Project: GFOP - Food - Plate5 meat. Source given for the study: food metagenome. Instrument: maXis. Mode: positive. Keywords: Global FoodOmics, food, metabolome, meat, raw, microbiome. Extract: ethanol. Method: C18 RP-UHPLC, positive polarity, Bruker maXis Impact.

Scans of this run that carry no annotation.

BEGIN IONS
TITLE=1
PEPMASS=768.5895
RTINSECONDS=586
146.982 4
184.073 100
185.076 6
561.525 3
707.499 12
708.502 5
766.572 10
768.588 8
END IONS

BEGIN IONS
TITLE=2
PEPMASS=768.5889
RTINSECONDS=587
146.982 5
184.073 100
185.077 6
561.525 4
583.507 2
707.499 14
708.503 7
766.572 12
768.590 8
END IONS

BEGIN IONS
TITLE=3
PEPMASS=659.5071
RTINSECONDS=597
133.087 1
177.111 1
184.075 1
655.936 2
656.399 1
656.936 1
657.478 2
659.507 100
END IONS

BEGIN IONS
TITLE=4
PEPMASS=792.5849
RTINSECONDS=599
146.982 8
184.073 100
185.077 7
587.540 5
603.535 4
604.540 9
609.522 5
651.535 7
652.539 4
655.566 5
733.513 20
734.519 9
789.620 3
792.588 21
END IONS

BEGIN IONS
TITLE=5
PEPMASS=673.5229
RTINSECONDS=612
184.073 16
311.255 2
669.948 2
670.455 19
670.956 8
671.453 7
671.507 5
671.968 2
673.523 100
END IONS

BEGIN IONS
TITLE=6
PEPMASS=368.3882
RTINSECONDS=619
144.139 8
172.171 3
184.073 5
256.264 13
257.266 4
264.272 4
368.389 100
END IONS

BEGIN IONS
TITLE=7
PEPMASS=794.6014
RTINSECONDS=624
146.982 10
184.073 100
185.076 8
186.079 3
587.541 4
609.525 3
653.556 3
655.566 8
656.572 4
733.515 18
734.514 8
735.522 3
792.586 19
794.600 8
END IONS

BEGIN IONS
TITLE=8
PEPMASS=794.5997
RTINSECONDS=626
146.982 6
164.010 4
184.073 100
185.075 8
587.539 4
609.527 3
651.526 2
653.549 4
655.567 8
733.514 15
734.520 6
791.537 3
792.586 16
794.605 9
END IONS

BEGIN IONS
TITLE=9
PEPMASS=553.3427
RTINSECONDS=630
441.221 5
497.282 11
498.282 4
550.627 100
551.357 11
551.571 7
551.632 49
END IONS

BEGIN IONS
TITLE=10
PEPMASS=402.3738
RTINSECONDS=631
105.069 5
115.967 4
132.082 12
133.085 10
150.091 96
151.097 10
184.074 6
283.265 5
402.373 100
END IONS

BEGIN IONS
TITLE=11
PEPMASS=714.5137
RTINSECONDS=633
135.116 7
184.074 90
185.078 14
263.238 7
280.299 7
306.280 9
337.274 82
338.277 21
339.289 10
378.276 12
573.488 100
574.495 41
575.503 13
711.458 10
END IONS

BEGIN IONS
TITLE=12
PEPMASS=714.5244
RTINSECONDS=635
137.134 7
184.073 100
263.238 7
293.286 6
306.280 7
337.275 100
338.278 25
339.282 8
378.277 16
573.414 6
573.489 92
574.491 30
575.500 10
711.438 6
END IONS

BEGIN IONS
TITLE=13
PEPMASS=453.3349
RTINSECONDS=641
186.989 3
187.036 100
188.041 10
189.043 2
205.047 7
453.335 15
END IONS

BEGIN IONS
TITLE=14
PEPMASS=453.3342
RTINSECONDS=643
187.036 100
205.042 18
453.329 35
END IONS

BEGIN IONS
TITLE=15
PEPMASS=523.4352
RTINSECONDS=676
184.075 3
190.902 2
381.325 3
506.525 2
520.581 4
521.297 2
521.583 2
523.433 100
END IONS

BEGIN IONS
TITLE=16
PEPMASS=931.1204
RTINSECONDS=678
99.081 5
184.074 22
326.061 7
475.288 4
591.371 5
649.413 4
707.461 4
760.583 6
765.486 4
766.474 6
766.538 4
782.561 4
823.537 5
931.118 100
END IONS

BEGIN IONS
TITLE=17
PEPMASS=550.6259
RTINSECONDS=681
298.345 4
513.389 5
547.454 3
550.629 100
END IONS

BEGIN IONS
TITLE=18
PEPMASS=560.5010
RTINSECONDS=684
207.101 7
560.502 100
END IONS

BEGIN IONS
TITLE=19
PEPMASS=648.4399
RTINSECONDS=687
252.270 15
264.268 100
265.273 14
282.279 19
337.103 3
368.387 4
586.518 3
614.625 4
632.421 3
632.629 11
633.637 4
645.425 3
645.550 5
648.441 78
END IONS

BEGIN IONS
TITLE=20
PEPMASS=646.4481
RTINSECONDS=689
117.092 5
252.269 12
264.269 100
265.274 13
282.280 22
409.272 7
438.288 7
621.424 5
632.086 16
632.635 12
643.455 8
END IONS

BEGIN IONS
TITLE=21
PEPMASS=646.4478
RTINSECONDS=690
117.091 5
252.267 13
264.270 100
265.271 7
282.278 13
337.099 8
409.272 7
417.246 5
632.626 10
643.420 8
643.760 5
END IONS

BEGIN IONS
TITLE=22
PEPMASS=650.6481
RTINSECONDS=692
252.268 8
264.268 100
265.273 26
282.278 15
337.099 7
368.386 6
632.636 7
633.637 4
647.422 18
647.757 22
648.104 61
648.438 54
648.775 30
649.102 10
END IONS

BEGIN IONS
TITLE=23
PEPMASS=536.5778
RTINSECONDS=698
132.989 3
203.048 3
250.249 4
282.278 6
284.293 10
381.805 2
426.790 3
536.577 100
END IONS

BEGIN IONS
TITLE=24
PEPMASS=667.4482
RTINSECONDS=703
311.294 4
447.290 5
467.804 3
475.295 2
481.301 4
533.333 3
649.421 2
651.434 6
652.110 3
665.538 3
667.450 100
END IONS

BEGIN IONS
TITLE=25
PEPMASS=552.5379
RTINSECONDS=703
238.253 9
239.260 3
250.252 100
251.257 25
252.267 4
264.266 12
265.268 5
268.261 16
269.268 4
282.276 3
534.522 5
550.629 80
END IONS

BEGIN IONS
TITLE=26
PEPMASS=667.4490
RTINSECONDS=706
311.290 3
389.249 3
440.208 4
447.296 4
452.293 4
495.269 4
496.270 10
552.331 9
608.395 4
651.424 3
667.451 100
END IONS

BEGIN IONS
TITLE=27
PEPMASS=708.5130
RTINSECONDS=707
439.204 9
495.267 51
496.269 17
497.274 4
551.329 88
552.333 27
553.339 7
607.391 100
608.396 35
609.395 11
663.454 93
664.457 49
665.463 11
708.511 6
END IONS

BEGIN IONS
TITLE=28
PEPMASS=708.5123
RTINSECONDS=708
439.204 9
440.203 3
495.266 57
496.271 18
551.329 83
552.333 35
553.333 6
607.390 100
608.397 39
609.394 9
663.454 93
664.456 42
665.464 9
708.505 4
END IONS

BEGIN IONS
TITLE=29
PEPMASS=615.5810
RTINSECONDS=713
613.485 3
615.581 100
END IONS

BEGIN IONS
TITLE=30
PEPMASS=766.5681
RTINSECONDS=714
86.098 3
101.072 13
120.967 7
146.981 6
164.008 9
184.073 100
185.075 11
561.529 3
625.519 4
705.486 3
707.503 15
708.500 7
727.471 4
766.566 18
END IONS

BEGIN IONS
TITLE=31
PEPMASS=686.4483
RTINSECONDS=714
452.281 2
475.284 3
481.303 2
510.330 2
533.336 4
649.405 2
670.782 5
671.103 3
671.454 2
683.435 4
683.543 2
683.959 3
684.456 3
686.449 100
END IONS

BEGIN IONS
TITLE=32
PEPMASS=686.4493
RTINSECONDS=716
394.244 3
417.247 3
423.278 3
452.291 3
481.306 5
533.329 4
539.854 4
615.511 4
649.416 4
670.779 6
671.117 6
671.454 3
683.429 6
686.451 100
END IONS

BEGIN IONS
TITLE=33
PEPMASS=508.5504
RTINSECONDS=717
135.003 5
506.559 6
508.545 100
END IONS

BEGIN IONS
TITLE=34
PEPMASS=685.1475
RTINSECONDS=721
157.121 17
438.291 18
447.296 17
563.377 20
615.498 100
616.499 31
649.426 17
670.778 29
682.138 17
683.456 28
END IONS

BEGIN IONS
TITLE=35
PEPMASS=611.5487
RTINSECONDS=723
609.446 5
609.501 17
611.548 100
END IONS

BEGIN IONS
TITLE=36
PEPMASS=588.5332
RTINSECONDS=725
308.301 3
588.534 100
END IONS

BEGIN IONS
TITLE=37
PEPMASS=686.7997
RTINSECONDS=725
380.755 6
496.326 5
615.499 38
616.501 28
617.504 6
686.796 100
END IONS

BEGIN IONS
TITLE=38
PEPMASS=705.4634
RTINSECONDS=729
87.045 5
283.263 4
394.240 5
510.322 4
591.379 5
641.515 24
642.527 6
690.128 8
690.470 5
703.499 5
703.542 7
705.465 100
END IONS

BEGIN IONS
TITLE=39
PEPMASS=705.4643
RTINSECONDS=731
417.243 5
452.297 5
641.515 8
690.126 4
690.458 11
691.127 7
702.556 5
703.565 9
705.465 100
END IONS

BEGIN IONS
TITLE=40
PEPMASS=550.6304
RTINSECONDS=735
134.999 3
298.342 3
550.629 100
END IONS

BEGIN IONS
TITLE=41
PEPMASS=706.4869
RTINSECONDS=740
135.001 6
389.253 6
409.265 5
467.309 6
703.502 7
704.497 21
704.964 6
706.483 100
END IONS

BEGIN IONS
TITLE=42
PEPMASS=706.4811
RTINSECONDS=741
409.272 9
496.330 6
704.504 12
706.486 100
END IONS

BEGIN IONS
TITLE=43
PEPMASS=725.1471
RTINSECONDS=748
184.072 7
452.292 5
533.317 5
685.441 11
686.433 7
709.484 6
709.805 11
721.557 8
723.570 11
725.147 100
END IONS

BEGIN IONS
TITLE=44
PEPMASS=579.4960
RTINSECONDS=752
264.270 5
278.284 6
579.498 100
END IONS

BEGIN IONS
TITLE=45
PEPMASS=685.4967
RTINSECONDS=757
90.978 5
327.236 4
617.510 100
618.514 44
619.512 8
682.487 12
682.563 9
682.999 6
683.428 6
683.506 4
683.574 8
END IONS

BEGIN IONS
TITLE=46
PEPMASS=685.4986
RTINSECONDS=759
90.976 5
617.511 100
618.515 39
619.523 12
682.559 11
683.010 6
683.571 6
683.949 5
END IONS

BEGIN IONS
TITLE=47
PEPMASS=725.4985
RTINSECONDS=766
279.266 7
359.265 6
591.499 16
658.617 9
685.448 9
723.557 6
723.595 7
725.490 100
END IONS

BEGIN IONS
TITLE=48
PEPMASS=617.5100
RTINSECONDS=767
331.955 17
475.984 14
477.994 37
540.008 54
558.021 20
615.573 14
617.513 100
END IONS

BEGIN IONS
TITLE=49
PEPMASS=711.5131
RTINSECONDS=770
90.978 6
643.527 100
644.528 48
645.534 10
709.512 4
711.506 11
END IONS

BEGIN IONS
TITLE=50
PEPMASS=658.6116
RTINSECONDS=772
658.610 100
END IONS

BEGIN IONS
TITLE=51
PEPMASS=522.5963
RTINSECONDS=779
520.578 19
522.598 100
END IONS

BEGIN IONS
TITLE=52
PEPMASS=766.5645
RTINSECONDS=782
120.967 13
164.008 30
184.074 100
185.074 7
561.527 7
603.532 15
604.540 7
625.517 13
707.495 15
723.495 13
727.465 7
763.509 8
763.842 8
766.568 27
END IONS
